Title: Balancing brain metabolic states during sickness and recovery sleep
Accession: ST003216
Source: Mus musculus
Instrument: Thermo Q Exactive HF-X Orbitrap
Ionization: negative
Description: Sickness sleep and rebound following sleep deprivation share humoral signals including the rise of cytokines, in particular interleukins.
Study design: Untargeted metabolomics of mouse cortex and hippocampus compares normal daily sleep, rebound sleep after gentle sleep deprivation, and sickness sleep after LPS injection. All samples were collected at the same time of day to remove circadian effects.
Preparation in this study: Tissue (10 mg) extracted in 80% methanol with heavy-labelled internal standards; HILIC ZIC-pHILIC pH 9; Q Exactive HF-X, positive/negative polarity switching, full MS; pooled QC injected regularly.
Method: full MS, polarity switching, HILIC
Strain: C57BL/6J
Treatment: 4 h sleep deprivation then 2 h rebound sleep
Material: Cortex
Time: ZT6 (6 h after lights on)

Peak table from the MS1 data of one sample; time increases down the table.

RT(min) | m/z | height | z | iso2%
0.58 | 121.029 | 4.0e6 | - | -
0.58 | 93.001 | 5.8e5 | - | -
0.62 | 96.970 | 1.5e6 | - | -
0.66 | 76.970 | 4.1e5 | - | -
0.68 | 255.233 | 3.0e6 | - | -
0.70 | 101.061 | 3.9e6 | - | -
0.72 | 152.035 | 4.8e5 | - | -
0.76 | 87.045 | 3.5e6 | - | -
0.76 | 96.970 | 1.5e6 | - | -
0.76 | 166.994 | 1.2e6 | - | -
0.76 | 95.980 | 4.8e5 | - | -
0.76 | 123.022 | 4.7e5 | - | -
0.76 | 76.970 | 4.0e5 | - | -
0.79 | 85.029 | 7.5e5 | - | -
0.83 | 106.041 | 2.2e6 | - | -
0.83 | 107.036 | 7.1e5 | - | -
0.83 | 132.057 | 3.9e5 | - | -
0.89 | 84.009 | 1.0e6 | - | -
0.95 | 138.020 | 3.5e6 | - | -
0.95 | 128.035 | 2.2e6 | - | -
0.95 | 112.052 | 6.6e5 | - | -
0.95 | 123.022 | 4.9e5 | - | -
0.98 | 85.029 | 7.9e5 | - | -
1.00 | 121.029 | 3.8e6 | - | -
1.00 | 93.035 | 3.4e6 | - | -
1.00 | 129.092 | 2.5e6 | - | -
1.04 | 121.029 | 4.1e6 | - | -
1.10 | 95.980 | 4.7e5 | - | -
1.12 | 109.041 | 1.1e6 | 1 | -
1.12 | 107.036 | 8.4e5 | - | -
1.12 | 132.057 | 7.4e5 | - | -
1.12 | 91.030 | 7.0e5 | - | -
1.12 | 120.057 | 4.7e5 | - | -
1.12 | 163.062 | 4.2e5 | - | -
1.12 | 133.052 | 4.1e5 | - | -
1.12 | 145.052 | 3.9e5 | - | -
1.12 | 105.046 | 3.8e5 | - | -
1.12 | 136.051 | 3.7e5 | - | -
1.12 | 130.041 | 3.5e5 | - | -
1.12 | 148.052 | 3.4e5 | - | -
1.12 | 121.052 | 3.2e5 | - | -
1.17 | 311.168 | 2.3e6 | - | -
1.19 | 171.139 | 1.4e6 | - | -
1.21 | 865.504 | 9.1e5 | 1 | 17
1.21 | 669.297 | 7.7e5 | 1 | -
1.21 | 334.225 | 6.8e5 | 2 | -
1.21 | 888.625 | 3.7e5 | 1 | -
1.23 | 473.282 | 3.0e6 | 1 | 5
1.23 | 769.504 | 5.0e5 | 1 | -
1.25 | 293.179 | 4.5e6 | 1 | 4
1.25 | 506.989 | 4.0e6 | 1 | -
1.25 | 442.993 | 3.0e6 | 1 | -
1.25 | 883.535 | 9.3e5 | 1 | -
1.25 | 513.275 | 8.8e5 | 1 | -
1.25 | 412.983 | 8.3e5 | - | -
1.25 | 673.482 | 7.2e5 | 1 | -
1.25 | 279.163 | 6.0e5 | - | -
1.25 | 353.215 | 5.6e5 | 1 | -
1.25 | 878.499 | 4.9e5 | 1 | -
1.25 | 882.530 | 4.2e5 | - | -
1.25 | 327.218 | 4.0e5 | 2 | -
1.25 | 797.535 | 4.0e5 | 1 | -
1.25 | 838.562 | 3.7e5 | 1 | -
1.25 | 77.793 | 3.6e5 | - | -
1.25 | 183.010 | 3.5e5 | - | -
1.25 | 353.200 | 3.4e5 | - | -
1.25 | 92.727 | 3.3e5 | - | -
1.25 | 81.297 | 3.3e5 | - | -
1.25 | 320.210 | 3.1e5 | 2 | -
1.25 | 404.761 | 3.0e5 | - | -
1.25 | 77.794 | 3.0e5 | - | -
1.25 | 337.184 | 2.9e5 | - | -
1.25 | 81.298 | 2.8e5 | - | -
1.27 | 87.045 | 3.7e6 | - | -
1.27 | 416.761 | 3.0e6 | 2 | -
1.27 | 885.551 | 2.3e6 | 1 | 16
1.27 | 786.530 | 1.6e6 | 1 | -
1.27 | 788.546 | 1.5e6 | 1 | -
1.27 | 810.530 | 9.4e5 | 1 | -
1.27 | 857.520 | 9.3e5 | 1 | 17
1.27 | 362.237 | 6.7e5 | - | -
1.27 | 283.111 | 6.7e5 | - | -
1.27 | 832.515 | 6.2e5 | 1 | -
1.27 | 760.514 | 5.9e5 | 1 | -
1.27 | 309.174 | 5.3e5 | - | -
1.27 | 323.169 | 5.1e5 | - | -
1.27 | 369.301 | 5.0e5 | 1 | -
1.27 | 392.761 | 5.0e5 | 2 | -
1.27 | 295.137 | 4.2e5 | - | -
1.29 | 509.288 | 1.3e6 | 1 | -
1.29 | 555.273 | 8.4e5 | 1 | -
1.29 | 331.264 | 8.1e5 | 1 | -
1.29 | 309.280 | 7.2e5 | 1 | -
1.29 | 447.134 | 7.2e5 | - | -
1.29 | 309.153 | 4.9e5 | 1 | -
1.29 | 467.314 | 4.8e5 | - | -
1.29 | 307.264 | 3.2e5 | - | -
1.31 | 279.233 | 4.6e6 | 1 | 6
1.31 | 305.248 | 1.2e6 | 1 | -
1.31 | 75.809 | 1.0e6 | - | -
1.31 | 75.810 | 9.1e5 | - | -
1.31 | 393.769 | 5.9e5 | 2 | -
1.31 | 329.249 | 4.1e5 | - | -
1.31 | 483.273 | 3.5e5 | - | -
1.31 | 70.313 | 3.1e5 | - | -
1.31 | 546.320 | 3.0e5 | - | -
1.31 | 249.078 | 3.0e5 | - | -
1.32 | 93.034 | 3.7e6 | - | -
1.32 | 248.080 | 2.8e6 | 2 | -
1.32 | 270.207 | 2.3e6 | 1 | -
1.32 | 253.217 | 1.6e6 | 1 | 23
1.32 | 241.217 | 1.0e6 | - | -
1.32 | 269.212 | 5.5e5 | - | -
1.32 | 267.233 | 4.6e5 | - | -
1.32 | 309.170 | 4.0e5 | - | -
1.34 | 227.202 | 4.0e6 | 1 | -
1.34 | 790.540 | 2.9e6 | 1 | -
1.34 | 277.181 | 2.8e6 | 1 | -
1.34 | 746.514 | 2.4e6 | 1 | -
1.34 | 774.546 | 1.4e6 | 1 | 18
1.34 | 772.530 | 9.8e5 | 1 | -
1.34 | 293.176 | 8.6e5 | 1 | -
1.34 | 750.546 | 7.8e5 | 1 | -
1.34 | 788.524 | 7.3e5 | 1 | -
1.34 | 764.525 | 6.9e5 | - | -
1.34 | 241.072 | 5.4e5 | 2 | -
1.34 | 213.186 | 3.9e5 | - | -
1.34 | 271.228 | 3.8e5 | - | -
1.36 | 199.170 | 2.9e6 | 1 | -
1.36 | 762.509 | 2.5e6 | 1 | -
1.36 | 766.540 | 1.6e6 | 1 | 16
1.36 | 726.545 | 9.6e5 | 1 | -
1.36 | 722.514 | 7.5e5 | 1 | -
1.36 | 313.181 | 5.4e5 | - | -
1.36 | 738.509 | 4.8e5 | 1 | -
1.36 | 742.540 | 4.6e5 | 1 | -
1.36 | 700.529 | 4.1e5 | - | -
1.36 | 301.217 | 4.0e5 | - | -
1.36 | 303.188 | 3.8e5 | - | -
1.36 | 716.524 | 3.0e5 | - | -
1.38 | 299.202 | 7.2e5 | - | -
1.38 | 77.271 | 5.2e5 | - | -
1.40 | 165.041 | 1.7e6 | - | -
1.40 | 297.126 | 1.2e6 | 1 | -
1.40 | 239.060 | 1.1e6 | - | -
1.40 | 711.423 | 9.9e5 | - | -
1.40 | 223.028 | 8.4e5 | - | -
1.40 | 269.139 | 5.1e5 | - | -
1.40 | 653.302 | 4.0e5 | - | -
1.40 | 77.272 | 3.6e5 | - | -
1.42 | 109.041 | 1.7e6 | - | -
1.42 | 83.025 | 1.6e6 | - | -
1.42 | 91.030 | 1.1e6 | - | -
1.42 | 163.062 | 6.2e5 | - | -
1.42 | 313.078 | 4.7e5 | - | -
1.42 | 157.051 | 4.2e5 | - | -
1.42 | 635.291 | 4.0e5 | - | -
1.42 | 894.588 | 3.3e5 | - | -
1.42 | 111.056 | 3.3e5 | - | -
1.42 | 731.405 | 2.9e5 | - | -
1.44 | 868.570 | 4.6e5 | - | -
1.45 | 283.255 | 3.9e6 | 1 | -
1.45 | 283.275 | 2.9e6 | 1 | -
1.45 | 283.252 | 1.7e6 | - | -
1.45 | 283.247 | 7.8e5 | - | -
1.45 | 712.427 | 4.3e5 | - | -
1.47 | 297.243 | 2.6e6 | 1 | -
1.47 | 171.139 | 1.7e6 | - | -
1.47 | 842.556 | 1.5e6 | 1 | -
1.47 | 568.268 | 9.5e5 | 1 | -
1.47 | 255.240 | 7.8e5 | - | -
1.47 | 723.596 | 6.5e5 | 1 | -
1.47 | 403.306 | 6.1e5 | - | -
1.47 | 846.587 | 5.8e5 | 1 | -
1.47 | 297.280 | 5.2e5 | - | -
1.47 | 758.571 | 3.4e5 | - | -
1.47 | 459.008 | 3.1e5 | - | -
1.49 | 311.295 | 2.7e6 | 1 | -
1.49 | 269.249 | 2.5e6 | 1 | -
1.49 | 866.556 | 1.7e6 | 1 | -
1.49 | 436.253 | 1.1e6 | - | -
1.49 | 71.068 | 1.1e6 | - | -
1.49 | 71.068 | 9.9e5 | - | -
1.49 | 299.259 | 9.1e5 | - | -
1.49 | 339.327 | 7.3e5 | - | -
1.49 | 281.881 | 7.3e5 | - | -
1.49 | 284.658 | 7.3e5 | - | -
1.49 | 792.541 | 6.9e5 | 1 | -
1.49 | 848.603 | 5.7e5 | 1 | -
1.49 | 123.022 | 5.3e5 | - | -
1.49 | 619.289 | 5.0e5 | - | -
1.49 | 673.482 | 4.7e5 | - | -
1.49 | 417.322 | 3.9e5 | - | -
1.49 | 715.610 | 3.9e5 | - | -
1.49 | 693.412 | 3.9e5 | - | -
1.49 | 268.264 | 3.7e5 | - | -
1.49 | 522.284 | 3.5e5 | - | -
1.51 | 138.020 | 3.4e6 | - | -
1.51 | 401.291 | 2.3e6 | 1 | -
1.51 | 70.571 | 1.3e6 | - | -
1.51 | 70.572 | 1.2e6 | - | -
1.51 | 145.050 | 9.9e5 | - | -
1.51 | 457.187 | 9.1e5 | - | -
1.51 | 285.126 | 7.7e5 | - | -
1.51 | 329.269 | 7.4e5 | 1 | -
1.51 | 78.959 | 5.3e5 | - | -
1.51 | 371.280 | 5.0e5 | - | -
1.51 | 870.588 | 4.9e5 | 1 | -
1.51 | 155.108 | 4.6e5 | - | -
1.51 | 238.128 | 4.3e5 | - | -
1.51 | 179.056 | 4.1e5 | - | -
1.51 | 329.176 | 3.9e5 | - | -
1.51 | 249.150 | 3.0e5 | - | -
1.53 | 283.271 | 3.0e6 | 1 | -
1.53 | 283.224 | 2.7e6 | 1 | -
1.53 | 283.301 | 2.4e6 | 1 | -
1.53 | 344.280 | 1.6e6 | 1 | -
1.53 | 97.029 | 1.1e6 | - | -
1.53 | 219.103 | 8.0e5 | - | -
1.53 | 699.498 | 6.5e5 | 1 | -
1.53 | 189.092 | 6.5e5 | - | -
1.53 | 794.556 | 6.2e5 | - | -
1.53 | 315.196 | 5.9e5 | - | -
1.53 | 255.198 | 5.7e5 | - | -
1.53 | 186.113 | 5.5e5 | - | -
1.53 | 284.226 | 5.4e5 | - | -
1.53 | 395.244 | 4.4e5 | - | -
1.53 | 127.040 | 4.0e5 | - | -
1.53 | 818.556 | 4.0e5 | 1 | -
1.53 | 373.259 | 3.7e5 | - | -
1.53 | 191.071 | 3.1e5 | - | -
1.53 | 327.273 | 3.1e5 | - | -
1.55 | 133.066 | 3.6e6 | 1 | -
1.55 | 143.108 | 3.4e6 | - | -
1.55 | 85.029 | 1.7e6 | - | -
1.55 | 280.265 | 1.4e6 | 1 | -
1.55 | 314.270 | 1.1e6 | 1 | -
1.55 | 326.270 | 7.9e5 | - | -
1.55 | 393.278 | 7.7e5 | - | -
1.55 | 282.321 | 6.5e5 | - | -
1.55 | 822.579 | 6.1e5 | 1 | -
1.55 | 255.268 | 4.6e5 | - | -
1.55 | 385.178 | 4.4e5 | - | -
1.55 | 268.228 | 3.7e5 | - | -
1.55 | 771.505 | 3.6e5 | - | -
1.55 | 255.244 | 3.2e5 | - | -
1.55 | 485.280 | 3.2e5 | - | -
1.55 | 445.272 | 2.8e5 | - | -
1.57 | 242.176 | 3.7e6 | 1 | -
1.57 | 129.092 | 2.8e6 | - | -
1.57 | 184.961 | 2.4e6 | - | -
1.57 | 298.275 | 2.0e6 | 1 | -
1.57 | 174.041 | 1.8e6 | - | -
1.57 | 205.160 | 1.4e6 | 1 | -
1.57 | 312.254 | 9.8e5 | - | -
1.57 | 282.241 | 6.9e5 | - | -
1.57 | 310.311 | 4.3e5 | - | -
1.57 | 310.238 | 3.8e5 | - | -
1.57 | 247.170 | 2.9e5 | - | -
1.58 | 226.181 | 7.4e5 | 1 | -
1.58 | 528.309 | 3.3e5 | - | -
1.58 | 789.577 | 3.2e5 | - | -
1.58 | 795.559 | 3.0e5 | - | -
1.60 | 524.278 | 4.3e6 | 1 | 5
1.60 | 112.985 | 3.2e6 | - | -
1.60 | 163.113 | 2.8e5 | - | -
1.62 | 93.034 | 4.1e6 | - | -
1.62 | 464.314 | 6.1e5 | 1 | -
1.62 | 185.028 | 5.6e5 | - | -
1.62 | 331.192 | 3.1e5 | - | -
1.62 | 212.166 | 2.9e5 | - | -
1.64 | 431.229 | 3.7e5 | - | -
1.66 | 106.041 | 3.7e6 | - | -
1.66 | 462.299 | 2.6e6 | 1 | -
1.66 | 478.294 | 2.3e6 | 1 | -
1.66 | 500.278 | 1.3e6 | 1 | -
1.66 | 283.224 | 1.2e6 | - | -
1.66 | 215.111 | 6.0e5 | - | -
1.66 | 207.012 | 4.7e5 | - | -
1.66 | 791.593 | 3.3e5 | - | -
1.68 | 182.964 | 2.9e6 | - | -
1.68 | 480.309 | 1.2e6 | 1 | -
1.68 | 171.103 | 1.1e6 | - | -
1.68 | 436.283 | 8.0e5 | 1 | -
1.68 | 228.160 | 5.5e5 | - | -
1.68 | 154.087 | 5.5e5 | - | -
1.70 | 155.071 | 3.1e5 | - | -
1.72 | 138.020 | 3.4e6 | - | -
1.72 | 73.029 | 1.9e6 | - | -
1.72 | 300.181 | 1.9e6 | 1 | -
1.72 | 357.203 | 1.8e6 | 1 | -
1.72 | 452.278 | 1.3e6 | 1 | -
1.72 | 199.769 | 5.8e5 | - | -
1.72 | 300.158 | 4.7e5 | - | -
1.73 | 582.342 | 3.1e6 | 1 | -
1.73 | 584.357 | 1.6e6 | 1 | -
1.73 | 437.267 | 1.2e6 | 1 | -
1.73 | 151.040 | 9.8e5 | - | -
1.73 | 572.219 | 7.4e5 | 1 | -
1.73 | 403.020 | 7.0e5 | - | -
1.73 | 341.020 | 5.5e5 | - | -
1.73 | 520.341 | 4.9e5 | 1 | -
1.73 | 463.283 | 4.7e5 | - | -
1.73 | 604.326 | 4.4e5 | - | -
1.73 | 628.326 | 3.7e5 | 1 | -
1.73 | 166.051 | 2.9e5 | - | -
1.75 | 254.116 | 2.1e6 | - | -
1.75 | 461.267 | 6.3e5 | 1 | -
1.75 | 149.061 | 5.8e5 | - | -
1.75 | 170.119 | 4.8e5 | - | -
1.75 | 202.108 | 4.5e5 | - | -
1.75 | 419.257 | 4.3e5 | - | -
1.75 | 522.356 | 3.8e5 | - | -
1.75 | 490.294 | 3.0e5 | - | -
1.77 | 129.092 | 2.7e6 | - | -
1.77 | 494.325 | 1.4e6 | 1 | -
1.77 | 283.257 | 1.0e6 | - | -
1.77 | 214.145 | 8.0e5 | - | -
1.77 | 464.278 | 8.0e5 | 1 | -
1.77 | 131.071 | 7.8e5 | - | -
1.77 | 157.087 | 6.4e5 | - | -
1.77 | 468.249 | 3.8e5 | - | -
1.77 | 580.326 | 3.3e5 | - | -
1.77 | 152.996 | 2.9e5 | - | -
1.77 | 252.101 | 2.8e5 | - | -
1.79 | 101.061 | 4.6e6 | - | -
1.79 | 135.045 | 8.7e5 | - | -
1.79 | 236.106 | 4.3e5 | - | -
1.79 | 172.098 | 4.0e5 | - | -
1.79 | 293.150 | 3.8e5 | - | -
1.79 | 165.056 | 3.2e5 | - | -
1.79 | 164.978 | 3.2e5 | - | -
1.79 | 225.186 | 2.8e5 | - | -
1.81 | 121.029 | 4.3e6 | - | -
1.81 | 85.029 | 3.3e6 | - | -
1.81 | 107.036 | 2.2e6 | - | -
1.81 | 109.041 | 1.9e6 | - | -
1.81 | 132.057 | 1.6e6 | - | -
1.81 | 163.062 | 1.1e6 | - | -
1.81 | 121.052 | 1.1e6 | - | -
1.81 | 148.052 | 9.8e5 | - | -
1.81 | 186.113 | 8.7e5 | - | -
1.81 | 133.052 | 7.6e5 | - | -
1.81 | 134.036 | 7.5e5 | - | -
1.81 | 124.051 | 7.2e5 | - | -
1.81 | 172.134 | 7.2e5 | - | -
1.81 | 120.057 | 7.0e5 | - | -
1.81 | 136.051 | 6.9e5 | - | -
1.81 | 122.036 | 6.9e5 | - | -
1.81 | 91.030 | 6.7e5 | - | -
1.81 | 156.067 | 6.5e5 | - | -
1.81 | 201.113 | 5.6e5 | - | -
1.81 | 208.065 | 5.3e5 | - | -
1.81 | 92.025 | 5.2e5 | - | -
1.81 | 82.041 | 4.9e5 | - | -
1.81 | 143.035 | 4.5e5 | - | -
1.81 | 150.067 | 4.4e5 | - | -
1.81 | 110.036 | 4.2e5 | - | -
1.81 | 130.041 | 4.1e5 | - | -
1.81 | 170.082 | 3.9e5 | - | -
1.81 | 297.134 | 3.8e5 | - | -
1.81 | 105.046 | 3.6e5 | - | -
1.81 | 226.108 | 3.6e5 | - | -
1.81 | 81.046 | 3.1e5 | - | -
1.81 | 99.009 | 2.8e5 | - | -
1.83 | 73.029 | 2.1e6 | - | -
1.83 | 123.056 | 1.3e6 | - | -
1.83 | 103.040 | 1.1e6 | - | -
1.83 | 244.119 | 6.9e5 | 1 | -
1.83 | 137.036 | 5.8e5 | - | -
1.83 | 130.051 | 3.7e5 | - | -
1.83 | 133.992 | 3.4e5 | - | -
1.85 | 78.959 | 1.1e6 | - | -
1.85 | 187.097 | 7.7e5 | - | -
1.85 | 150.004 | 6.0e5 | - | -
1.85 | 87.009 | 5.6e5 | - | -
1.85 | 202.039 | 5.1e5 | - | -
1.85 | 146.046 | 3.9e5 | - | -
1.86 | 169.098 | 3.8e6 | 1 | -
1.86 | 188.093 | 2.1e6 | 1 | -
1.86 | 96.970 | 2.0e6 | - | -
1.86 | 102.056 | 1.1e6 | - | -
1.86 | 237.091 | 7.2e5 | - | -
1.86 | 86.975 | 4.9e5 | - | -
1.86 | 147.030 | 4.2e5 | - | -
1.86 | 159.066 | 3.0e5 | - | -
1.88 | 128.035 | 3.8e6 | 1 | -
1.88 | 156.946 | 1.4e6 | - | -
1.88 | 234.923 | 5.8e5 | - | -
1.88 | 189.077 | 3.5e5 | - | -
1.90 | 75.009 | 4.4e6 | - | -
1.90 | 123.022 | 4.0e6 | 1 | -
1.90 | 170.997 | 1.4e6 | - | -
1.90 | 242.103 | 6.7e5 | 1 | -
1.90 | 140.072 | 3.8e5 | - | -
1.90 | 116.928 | 3.3e5 | - | -
1.90 | 200.999 | 3.3e5 | - | -
1.90 | 161.046 | 3.0e5 | - | -
1.92 | 157.123 | 4.3e6 | - | -
1.92 | 219.175 | 3.2e6 | - | -
